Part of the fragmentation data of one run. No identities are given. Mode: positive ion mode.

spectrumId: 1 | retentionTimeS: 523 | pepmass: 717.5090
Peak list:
105.0682 ... 0.587
253.0684 ... 0.630
273.2013 ... 0.576
277.0936 ... 0.587
282.2411 ... 0.630
347.1905 ... 0.630
373.2726 ... 0.848
392.3112 ... 1.000
421.7181 ... 0.576
424.2683 ... 0.565
589.3071 ... 0.576
651.8081 ... 0.609
714.4729 ... 0.609
715.5247 ... 0.771

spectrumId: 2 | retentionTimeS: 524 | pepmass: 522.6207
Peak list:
97.0663 ... 0.211
130.0914 ... 0.223
142.1661 ... 0.223
223.1397 ... 0.223
239.1813 ... 0.243
270.3148 ... 0.271
275.1991 ... 1.000
292.1524 ... 0.219
293.2107 ... 0.315
295.2085 ... 0.327
357.1445 ... 0.239
450.2377 ... 0.251
519.3707 ... 0.219
519.4523 ... 0.359

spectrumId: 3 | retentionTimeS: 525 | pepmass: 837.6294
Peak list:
138.0927 ... 0.559
201.0318 ... 0.602
346.9836 ... 0.516
441.3360 ... 0.785
458.2194 ... 0.602
566.9055 ... 0.548
606.7864 ... 0.527
696.3887 ... 0.645
699.7806 ... 0.527
802.8157 ... 0.527
833.5532 ... 0.656
833.6172 ... 0.527
834.6345 ... 1.000
835.6842 ... 0.613

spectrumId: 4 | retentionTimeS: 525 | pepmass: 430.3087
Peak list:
166.0850 ... 0.803
226.9456 ... 0.504
296.2287 ... 0.441
329.9040 ... 0.465
351.2815 ... 0.488
360.2358 ... 0.449
360.3660 ... 1.000
375.3850 ... 0.409
381.7475 ... 0.441
427.2989 ... 0.614
427.3346 ... 0.606
427.7884 ... 0.449
428.3290 ... 0.441
428.4123 ... 0.606

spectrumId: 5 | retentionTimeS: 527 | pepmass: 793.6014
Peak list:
221.1747 ... 0.713
271.1494 ... 0.638
373.2822 ... 0.851
408.3038 ... 0.904
412.2937 ... 0.553
455.3605 ... 0.574
460.3816 ... 0.723
479.2502 ... 0.553
535.1235 ... 0.649
552.7996 ... 0.564
659.4176 ... 0.574
789.7907 ... 0.617
790.5135 ... 0.766
791.4730 ... 1.000

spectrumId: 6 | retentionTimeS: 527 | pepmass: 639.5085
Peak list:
170.1015 ... 0.029
364.7259 ... 0.030
380.2787 ... 0.025
479.2633 ... 0.035
551.2610 ... 0.055
557.4362 ... 0.055
563.9853 ... 0.026
593.4385 ... 0.179
594.4457 ... 0.090
595.4522 ... 0.052
636.3858 ... 0.037
636.4454 ... 0.035
637.3023 ... 0.109
637.4626 ... 1.000

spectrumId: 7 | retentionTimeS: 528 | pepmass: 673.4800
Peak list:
94.0700 ... 0.510
183.9322 ... 0.490
202.1195 ... 0.500
248.1316 ... 0.540
262.2534 ... 0.570
265.1266 ... 0.810
283.1432 ... 0.560
376.3184 ... 0.570
387.7357 ... 0.630
418.1743 ... 0.500
485.2643 ... 0.560
577.7357 ... 0.540
657.4512 ... 0.510
671.5440 ... 1.000

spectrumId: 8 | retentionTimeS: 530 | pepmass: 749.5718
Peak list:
105.0745 ... 0.738
151.1140 ... 0.754
164.0789 ... 0.846
226.9555 ... 0.708
380.1773 ... 0.800
479.3024 ... 0.815
547.3566 ... 0.769
589.4819 ... 0.800
590.4874 ... 1.000
729.7788 ... 0.708
745.5375 ... 0.846
746.5087 ... 0.769
747.4288 ... 0.861
747.5884 ... 0.708

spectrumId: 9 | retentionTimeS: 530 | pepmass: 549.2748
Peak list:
296.2044 ... 0.250
313.1989 ... 0.316
447.1844 ... 0.382
452.2079 ... 0.373
461.1975 ... 0.640
476.2226 ... 0.627
477.2292 ... 0.509
493.2630 ... 0.294
494.2762 ... 0.281
503.2452 ... 0.790
504.2419 ... 0.417
521.2559 ... 1.000
522.2677 ... 0.276
547.4709 ... 0.259

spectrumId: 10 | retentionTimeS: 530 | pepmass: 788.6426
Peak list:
142.9336 ... 0.910
225.2496 ... 0.857
406.2178 ... 0.785
413.2722 ... 1.000
435.3329 ... 0.785
467.3386 ... 0.910
521.3275 ... 0.875
532.9663 ... 0.839
648.3076 ... 0.982
729.3756 ... 0.875
742.1017 ... 0.857
764.4521 ... 0.910
772.5674 ... 0.785
786.4604 ... 0.822

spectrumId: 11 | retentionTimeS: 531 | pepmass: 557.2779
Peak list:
125.9591 ... 0.443
236.0826 ... 0.395
285.0923 ... 0.411
290.2469 ... 0.443
301.2102 ... 1.000
304.3018 ... 0.403
334.2012 ... 0.443
423.3910 ... 0.395
488.2149 ... 0.476
490.4294 ... 0.403
535.2673 ... 0.661
539.2332 ... 0.589
555.2358 ... 0.419
555.4859 ... 0.540

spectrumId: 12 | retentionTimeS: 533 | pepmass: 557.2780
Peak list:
150.0932 ... 0.435
173.1313 ... 0.426
291.1874 ... 0.426
301.2070 ... 0.611
306.3089 ... 0.435
336.2752 ... 0.528
379.4411 ... 0.481
498.0850 ... 0.417
514.2765 ... 0.454
535.2562 ... 1.000
539.2434 ... 0.592
540.2480 ... 0.713
551.3177 ... 0.417
554.4920 ... 0.620

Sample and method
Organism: Cyanobacteria
Mass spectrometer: maXis
Preparation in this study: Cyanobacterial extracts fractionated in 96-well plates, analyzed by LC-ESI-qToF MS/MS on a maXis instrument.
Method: LC-ESI-qToF MS/MS, maXis
Title: Cyanobacteria
